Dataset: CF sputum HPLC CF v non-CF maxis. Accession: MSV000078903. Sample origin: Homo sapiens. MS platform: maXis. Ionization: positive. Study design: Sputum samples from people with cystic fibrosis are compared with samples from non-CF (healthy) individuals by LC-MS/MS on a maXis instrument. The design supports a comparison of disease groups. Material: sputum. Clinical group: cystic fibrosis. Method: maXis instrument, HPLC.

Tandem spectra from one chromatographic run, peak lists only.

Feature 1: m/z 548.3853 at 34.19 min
104.108 / 30
105.113 / 9
124.999 / 4
184.074 / 100
185.075 / 9
189.162 / 4
212.103 / 4
226.953 / 5
227.952 / 5
258.113 / 4
339.286 / 4
365.296 / 4
442.198 / 4
459.236 / 6
471.277 / 5
489.238 / 12

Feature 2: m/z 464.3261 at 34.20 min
95.087 / 7
98.985 / 7
155.011 / 12
173.020 / 6
173.048 / 5
292.299 / 100
292.349 / 4
293.305 / 17
294.311 / 4
310.308 / 25
311.314 / 7
390.276 / 9

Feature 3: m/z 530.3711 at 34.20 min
104.108 / 61
105.109 / 4
120.969 / 5
146.982 / 9
164.009 / 6
195.006 / 6
390.312 / 5
467.254 / 7
470.269 / 4
471.284 / 100
472.287 / 25
473.285 / 5
485.263 / 14
486.267 / 11

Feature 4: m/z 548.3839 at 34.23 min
104.108 / 37
125.000 / 4
184.074 / 100
185.073 / 12
258.105 / 7
459.255 / 5
489.237 / 10
531.360 / 7

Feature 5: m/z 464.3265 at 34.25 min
97.099 / 4
98.984 / 5
123.117 / 4
151.146 / 7
155.008 / 5
292.300 / 100
293.304 / 22
294.308 / 4
310.311 / 31
311.311 / 11
390.280 / 7
446.300 / 6

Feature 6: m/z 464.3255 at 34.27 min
98.985 / 6
109.101 / 4
155.011 / 7
292.300 / 100
293.303 / 22
310.310 / 31
311.311 / 8
390.278 / 5
391.277 / 4

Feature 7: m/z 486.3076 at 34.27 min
118.861 / 5
120.835 / 5
120.967 / 15
145.997 / 18
164.009 / 6
173.072 / 5
176.992 / 92
177.995 / 6
195.002 / 18
205.120 / 5
247.198 / 5
270.278 / 5
363.284 / 13
365.302 / 11
425.244 / 19
427.248 / 7
429.226 / 6
443.252 / 100
444.256 / 23
445.268 / 65
446.280 / 6
447.241 / 10

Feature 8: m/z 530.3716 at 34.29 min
104.107 / 56
120.965 / 5
146.982 / 9
195.005 / 6
365.307 / 12
427.254 / 6
469.263 / 5
471.284 / 100
472.288 / 28
485.262 / 24
486.267 / 5

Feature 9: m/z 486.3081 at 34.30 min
120.967 / 19
145.998 / 20
176.992 / 86
177.999 / 6
179.000 / 7
195.002 / 14
314.234 / 6
345.276 / 5
363.287 / 17
365.302 / 14
425.242 / 9
426.252 / 5
443.255 / 100
444.255 / 19
445.268 / 28
446.273 / 4
447.243 / 5
447.280 / 4

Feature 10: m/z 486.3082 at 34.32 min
104.110 / 4
120.965 / 17
133.083 / 4
145.998 / 21
176.994 / 98
178.995 / 6
195.002 / 13
360.903 / 5
363.283 / 21
365.308 / 5
392.968 / 5
395.261 / 6
419.204 / 4
422.036 / 4
425.238 / 22
426.239 / 5
427.253 / 8
443.254 / 100
444.256 / 32
445.266 / 26
446.271 / 10
447.241 / 7

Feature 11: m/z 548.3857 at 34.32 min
104.107 / 27
124.999 / 4
167.978 / 5
184.073 / 100
185.076 / 8
258.109 / 5
259.113 / 5
459.253 / 5
489.230 / 7

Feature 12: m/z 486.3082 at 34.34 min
120.966 / 16
145.998 / 13
176.992 / 79
177.997 / 4
195.002 / 12
345.281 / 4
350.979 / 4
363.287 / 11
423.225 / 6
425.240 / 12
429.233 / 5
443.253 / 100
444.258 / 30
445.263 / 17
447.249 / 4

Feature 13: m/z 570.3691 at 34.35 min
55.923 / 9
104.107 / 85
115.087 / 30
116.095 / 8
143.090 / 7
157.111 / 8
158.966 / 11
184.068 / 12
203.001 / 8
229.109 / 8
233.186 / 7
237.067 / 7
324.261 / 7
341.288 / 11
342.267 / 11
347.123 / 8
365.305 / 13
471.291 / 7
511.277 / 100
512.277 / 15
513.286 / 8
544.342 / 7

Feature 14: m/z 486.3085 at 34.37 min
120.966 / 12
145.999 / 11
158.963 / 5
164.005 / 6
176.992 / 97
177.994 / 4
195.006 / 7
327.203 / 6
363.286 / 11
425.241 / 14
443.253 / 100
444.259 / 28
445.267 / 14
447.248 / 8

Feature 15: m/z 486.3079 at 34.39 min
120.966 / 13
145.998 / 14
176.992 / 86
195.004 / 8
332.295 / 4
363.288 / 14
425.242 / 15
443.252 / 100
444.258 / 21
445.268 / 9
447.250 / 8

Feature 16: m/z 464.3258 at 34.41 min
98.984 / 4
155.010 / 9
292.300 / 100
293.304 / 21
310.310 / 28
311.312 / 7

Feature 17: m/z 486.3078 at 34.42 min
120.966 / 16
145.998 / 19
176.992 / 74
195.001 / 7
363.288 / 10
364.292 / 5
365.294 / 5
425.245 / 20
443.252 / 100
444.257 / 14
445.262 / 11
447.248 / 8

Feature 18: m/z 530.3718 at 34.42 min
104.107 / 63
105.113 / 6
146.983 / 5
226.952 / 5
327.290 / 7
366.309 / 4
387.296 / 5
427.264 / 5
469.265 / 10
470.265 / 5
471.286 / 100
472.287 / 29
473.264 / 24
485.266 / 5

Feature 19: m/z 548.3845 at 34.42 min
104.107 / 49
124.999 / 4
184.073 / 100
185.075 / 8
365.307 / 5
530.355 / 4

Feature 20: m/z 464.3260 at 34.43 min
98.984 / 5
142.026 / 6
155.011 / 12
292.300 / 100
293.303 / 20
310.310 / 28
311.312 / 4
390.274 / 8

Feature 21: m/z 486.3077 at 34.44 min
120.967 / 15
145.998 / 19
176.993 / 46
177.996 / 5
178.999 / 4
195.002 / 16
363.285 / 10
425.242 / 7
443.253 / 100
444.258 / 22
445.263 / 10
447.240 / 5

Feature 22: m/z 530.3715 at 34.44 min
81.079 / 5
104.107 / 98
105.076 / 9
105.113 / 5
114.979 / 6
120.969 / 5
144.927 / 5
146.982 / 29
158.968 / 9
165.092 / 5
167.114 / 5
240.274 / 5
277.219 / 6
327.290 / 12
454.274 / 5
469.266 / 21
470.272 / 17
471.285 / 100
472.288 / 37
473.277 / 21
485.255 / 15
524.279 / 5

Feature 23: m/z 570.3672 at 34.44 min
104.107 / 88
115.087 / 97
116.071 / 11
133.098 / 13
141.130 / 9
146.981 / 28
158.080 / 9
159.076 / 14
184.075 / 15
209.192 / 15
305.257 / 17
323.269 / 40
324.262 / 17
341.279 / 39
359.291 / 12
365.313 / 12
366.298 / 11
387.286 / 13
511.279 / 100
512.280 / 52
513.277 / 14
570.360 / 12

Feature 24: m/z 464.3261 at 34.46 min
155.011 / 12
292.300 / 100
293.303 / 18
310.310 / 42
311.315 / 8
390.273 / 9

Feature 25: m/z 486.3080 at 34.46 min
69.083 / 4
120.965 / 12
145.998 / 18
171.142 / 4
176.993 / 81
177.997 / 4
195.004 / 27
220.034 / 8
267.150 / 4
287.272 / 4
345.274 / 7
363.286 / 17
365.288 / 4
401.220 / 4
425.244 / 10
426.243 / 7
429.236 / 5
443.039 / 5
443.254 / 100
444.256 / 21
445.263 / 20
447.246 / 8

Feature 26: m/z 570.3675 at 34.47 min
63.015 / 9
104.108 / 71
115.087 / 100
116.073 / 12
133.065 / 8
146.983 / 39
159.074 / 16
209.186 / 17
210.191 / 9
211.210 / 15
211.230 / 9
226.952 / 29
305.260 / 20
323.267 / 27
324.256 / 32
341.281 / 27
342.277 / 16
445.264 / 10
467.269 / 12
511.279 / 96
512.283 / 41
513.280 / 11

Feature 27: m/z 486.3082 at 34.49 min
120.966 / 9
145.997 / 6
176.993 / 93
177.995 / 5
195.003 / 25
363.286 / 16
425.240 / 11
426.237 / 4
443.253 / 100
444.260 / 26
445.263 / 16
446.278 / 5

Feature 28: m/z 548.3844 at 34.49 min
104.107 / 52
125.003 / 6
127.001 / 4
132.101 / 4
166.067 / 5
183.819 / 4
184.074 / 100
195.003 / 4
258.112 / 12
409.272 / 5
530.355 / 9

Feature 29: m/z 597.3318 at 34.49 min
104.106 / 62
105.031 / 36
115.092 / 33
116.069 / 38
146.981 / 51
158.962 / 32
184.074 / 36
185.139 / 36
226.948 / 47
288.280 / 33
288.919 / 29
329.214 / 30
337.103 / 30
350.283 / 33
435.179 / 51
471.282 / 100
472.277 / 36
473.266 / 44
474.267 / 35
528.336 / 59
530.355 / 48
594.435 / 32

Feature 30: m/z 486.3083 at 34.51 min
120.966 / 14
145.852 / 4
145.999 / 20
164.008 / 4
176.992 / 75
177.997 / 7
195.004 / 31
215.114 / 4
221.044 / 5
254.194 / 5
327.288 / 4
342.218 / 4
363.284 / 10
425.243 / 21
426.243 / 6
443.252 / 100
444.254 / 34
445.266 / 12

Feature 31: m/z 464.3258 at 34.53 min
98.984 / 4
155.009 / 5
292.300 / 100
293.303 / 25
294.308 / 5
310.310 / 21
311.315 / 11
390.278 / 5
446.302 / 5

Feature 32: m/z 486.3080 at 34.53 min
120.966 / 17
133.092 / 4
145.997 / 11
146.999 / 4
176.992 / 87
177.999 / 9
195.001 / 11
215.143 / 5
267.198 / 5
295.232 / 5
363.288 / 13
364.294 / 6
425.242 / 20
427.252 / 11
443.255 / 100
444.257 / 35
445.261 / 9
446.254 / 4

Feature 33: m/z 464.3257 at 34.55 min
98.984 / 8
155.010 / 8
292.300 / 100
293.303 / 20
310.310 / 32
311.312 / 8
390.276 / 16
446.299 / 5

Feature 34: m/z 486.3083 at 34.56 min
120.966 / 21
129.066 / 4
133.090 / 5
145.998 / 9
147.058 / 4
158.976 / 4
176.993 / 100
195.003 / 9
200.953 / 4
297.302 / 4
360.005 / 4
363.287 / 12
364.276 / 4
425.241 / 22
426.248 / 4
443.254 / 97
443.416 / 4
444.258 / 17
445.263 / 21
446.275 / 10
447.271 / 4

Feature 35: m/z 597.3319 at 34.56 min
71.034 / 24
104.108 / 77
124.995 / 24
158.963 / 25
184.077 / 39
214.181 / 32
226.953 / 100
283.085 / 28
310.226 / 25
324.280 / 20
362.921 / 30
435.189 / 44
468.851 / 25
472.286 / 19
473.255 / 35
474.265 / 24
509.271 / 19
532.342 / 19
577.377 / 27
594.571 / 18
595.333 / 25

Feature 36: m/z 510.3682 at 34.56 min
104.107 / 57
167.979 / 32
184.074 / 100
185.076 / 13
226.021 / 4
240.108 / 4
258.110 / 5
447.224 / 26
448.233 / 15
451.241 / 5
465.236 / 7
492.336 / 6
508.280 / 6
510.362 / 7

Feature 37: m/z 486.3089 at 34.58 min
120.964 / 5
134.991 / 5
145.994 / 13
162.943 / 5
167.996 / 5
176.992 / 99
178.000 / 5
195.003 / 16
221.065 / 6
226.962 / 5
250.227 / 7
321.019 / 5
363.286 / 12
364.291 / 5
369.237 / 5
425.249 / 22
427.253 / 8
443.196 / 5
443.252 / 100
444.256 / 30
445.267 / 27
446.271 / 10

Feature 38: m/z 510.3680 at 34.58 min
104.106 / 45
124.938 / 8
137.060 / 4
167.979 / 24
168.980 / 7
184.073 / 100
186.079 / 5
241.221 / 4
297.281 / 4
327.290 / 7
422.812 / 4
447.227 / 28
448.224 / 13
449.239 / 5
465.224 / 5
492.338 / 6
507.327 / 4
507.364 / 5
508.278 / 6
508.372 / 11

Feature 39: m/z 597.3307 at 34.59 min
97.025 / 21
104.105 / 100
105.109 / 21
158.971 / 22
179.002 / 21
184.074 / 54
189.123 / 21
195.003 / 26
198.999 / 21
199.122 / 21
221.973 / 23
226.949 / 52
242.913 / 22
371.150 / 26
397.878 / 25
467.415 / 21
469.247 / 22
471.276 / 54
472.274 / 21
528.341 / 24
595.387 / 24
595.663 / 24

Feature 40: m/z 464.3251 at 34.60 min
95.088 / 5
98.985 / 4
109.100 / 6
121.103 / 6
155.009 / 14
173.025 / 4
292.300 / 100
293.302 / 23
294.306 / 7
310.309 / 30
390.272 / 7
391.270 / 4

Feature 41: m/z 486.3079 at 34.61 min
132.044 / 8
145.999 / 28
158.983 / 11
160.995 / 7
164.006 / 11
166.942 / 8
174.979 / 7
176.992 / 100
195.001 / 22
226.949 / 9
321.128 / 7
332.298 / 9
363.285 / 30
365.306 / 13
421.232 / 11
425.242 / 7
426.253 / 11
443.254 / 85
444.254 / 20
445.261 / 25
446.276 / 13
486.305 / 9

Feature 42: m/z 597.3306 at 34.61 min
89.059 / 32
90.974 / 35
104.107 / 100
105.102 / 26
117.091 / 26
123.053 / 26
135.118 / 28
158.964 / 29
184.073 / 61
185.109 / 28
207.141 / 32
236.140 / 33
273.120 / 28
280.902 / 35
287.154 / 28
316.027 / 33
355.069 / 28
447.221 / 28
472.293 / 36
473.260 / 40
528.320 / 26
528.356 / 26

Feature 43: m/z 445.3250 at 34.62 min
117.054 / 70
128.958 / 89
184.080 / 93
247.051 / 78
261.053 / 70
353.408 / 74
443.299 / 100

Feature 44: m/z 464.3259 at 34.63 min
98.983 / 5
121.102 / 4
142.027 / 7
151.146 / 4
155.007 / 13
173.016 / 7
261.246 / 4
292.300 / 100
293.301 / 31
310.310 / 25
311.315 / 9
390.281 / 9
391.284 / 5

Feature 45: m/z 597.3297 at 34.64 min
104.107 / 100
124.999 / 30
135.121 / 38
158.962 / 55
167.984 / 30
200.784 / 38
207.058 / 30
215.125 / 36
226.953 / 63
252.272 / 34
264.269 / 38
265.955 / 33
289.159 / 33
373.229 / 31
409.198 / 34
435.185 / 52
436.198 / 31
447.231 / 36
453.325 / 36
529.341 / 31
531.349 / 36
594.291 / 31

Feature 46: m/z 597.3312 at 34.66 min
104.107 / 100
107.070 / 34
158.960 / 39
159.063 / 31
184.071 / 54
186.076 / 34
226.950 / 28
239.236 / 41
270.278 / 34
297.182 / 33
328.143 / 34
329.241 / 31
338.265 / 31
374.151 / 33
407.236 / 38
435.188 / 44
471.293 / 61
511.349 / 36
530.362 / 34
532.379 / 31
562.828 / 48
595.361 / 33

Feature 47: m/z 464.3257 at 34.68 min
98.989 / 12
106.067 / 6
109.100 / 6
111.120 / 6
123.116 / 6
150.975 / 6
153.068 / 7
155.007 / 16
158.968 / 6
210.222 / 6
233.077 / 7
246.124 / 6
292.300 / 100
293.304 / 20
294.317 / 8
310.308 / 34
311.312 / 7
331.183 / 7
352.071 / 6
385.306 / 6
390.272 / 13
447.298 / 7

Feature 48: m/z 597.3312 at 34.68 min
104.106 / 100
148.993 / 54
158.961 / 79
158.993 / 51
184.074 / 72
199.122 / 49
200.950 / 56
226.953 / 97
255.974 / 49
271.283 / 49
292.196 / 49
322.867 / 49
330.202 / 64
369.268 / 51
374.143 / 67
375.845 / 49
436.198 / 56
469.264 / 69
471.283 / 87
472.280 / 56
473.285 / 51
528.324 / 62

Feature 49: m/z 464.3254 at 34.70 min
91.061 / 6
93.070 / 8
98.986 / 15
111.117 / 15
117.089 / 6
133.086 / 7
137.083 / 6
149.131 / 7
155.013 / 11
163.144 / 7
173.024 / 10
203.055 / 7
292.300 / 100
293.306 / 38
294.315 / 7
310.314 / 29
311.320 / 17
390.276 / 13
391.282 / 10
402.392 / 7
443.277 / 7
462.493 / 7

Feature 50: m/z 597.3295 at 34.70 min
104.109 / 68
141.064 / 42
158.968 / 38
179.113 / 46
184.075 / 100
190.013 / 50
192.979 / 38
200.950 / 40
209.195 / 54
226.952 / 66
242.919 / 40
263.239 / 46
289.159 / 40
290.909 / 38
362.919 / 42
382.107 / 42
383.309 / 40
435.189 / 40
449.263 / 40
463.225 / 38
469.267 / 50
471.282 / 60

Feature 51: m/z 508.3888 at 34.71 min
61.030 / 7
104.107 / 100
105.109 / 11
113.073 / 8
124.999 / 18
166.064 / 8
167.982 / 23
173.020 / 9
181.025 / 13
184.074 / 53
219.112 / 7
226.953 / 8
237.821 / 7
354.170 / 7
365.307 / 17
366.305 / 10
366.334 / 8
367.288 / 13
447.232 / 28
449.237 / 14
465.227 / 7
506.360 / 14

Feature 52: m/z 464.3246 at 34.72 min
97.102 / 9
98.984 / 10
109.100 / 8
133.104 / 6
139.144 / 6
140.981 / 6
142.024 / 14
155.010 / 6
158.966 / 7
168.053 / 6
177.179 / 5
208.207 / 6
251.934 / 6
252.127 / 6
283.186 / 6
292.301 / 100
293.301 / 32
310.308 / 35
311.312 / 11
390.273 / 12
391.276 / 6
461.809 / 6

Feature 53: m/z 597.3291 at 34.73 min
104.105 / 100
105.111 / 40
120.986 / 42
138.051 / 42
146.981 / 37
158.966 / 63
184.070 / 65
200.207 / 37
226.950 / 75
247.908 / 37
277.258 / 33
298.912 / 35
299.166 / 35
316.115 / 37
341.281 / 33
342.174 / 33
353.310 / 53
430.937 / 39
435.188 / 28
443.252 / 33
471.282 / 61
531.313 / 35

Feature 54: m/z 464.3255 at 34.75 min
95.085 / 5
98.984 / 10
101.100 / 5
109.102 / 12
111.094 / 5
123.115 / 7
128.117 / 5
149.131 / 5
152.042 / 5
154.165 / 6
155.012 / 10
155.161 / 5
179.180 / 5
212.234 / 5
226.947 / 8
292.300 / 100
293.302 / 23
310.309 / 15
311.310 / 10
327.179 / 5
459.296 / 5
464.325 / 6

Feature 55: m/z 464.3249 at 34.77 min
98.983 / 5
109.100 / 5
111.115 / 6
121.100 / 8
128.070 / 5
146.983 / 5
149.129 / 5
155.011 / 13
171.009 / 5
198.050 / 5
226.253 / 5
226.950 / 8
247.226 / 5
254.284 / 6
263.271 / 5
292.299 / 100
293.305 / 20
310.311 / 36
311.312 / 10
431.214 / 5
446.305 / 9
462.245 / 6

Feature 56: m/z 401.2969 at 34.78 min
101.062 / 70
119.084 / 55
132.103 / 58
145.099 / 58
163.146 / 67
189.991 / 58
207.098 / 67
219.925 / 79
286.279 / 64
296.295 / 100
309.330 / 70
311.290 / 39
339.330 / 61
340.304 / 58
340.359 / 67
343.212 / 58
399.276 / 67

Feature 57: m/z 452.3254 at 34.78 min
98.985 / 7
119.086 / 5
132.994 / 6
155.010 / 12
238.247 / 6
249.109 / 9
257.254 / 7
278.969 / 7
280.300 / 100
281.301 / 17
282.313 / 5
298.308 / 40
321.141 / 6
352.351 / 6
378.283 / 9
449.270 / 6
450.302 / 4

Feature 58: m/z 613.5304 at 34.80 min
115.087 / 100
116.072 / 12
133.098 / 14
141.065 / 5
159.076 / 13
209.189 / 13
277.261 / 5
305.257 / 14
306.263 / 4
323.270 / 76
324.259 / 23
325.257 / 10
341.280 / 91
342.283 / 17
359.289 / 7

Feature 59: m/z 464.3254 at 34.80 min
98.985 / 7
109.104 / 5
111.122 / 5
124.999 / 5
142.023 / 5
145.816 / 5
155.012 / 23
158.965 / 6
173.017 / 7
184.080 / 5
187.027 / 5
226.956 / 9
266.273 / 5
291.228 / 5
292.300 / 100
293.302 / 18
294.308 / 9
299.992 / 5
310.310 / 29
311.317 / 10
390.277 / 9
446.303 / 7

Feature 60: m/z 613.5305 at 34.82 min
115.086 / 100
116.070 / 8
116.090 / 6
159.075 / 15
209.192 / 7
305.257 / 12
323.269 / 60
324.256 / 18
325.257 / 5
341.281 / 45
342.283 / 11
359.289 / 6
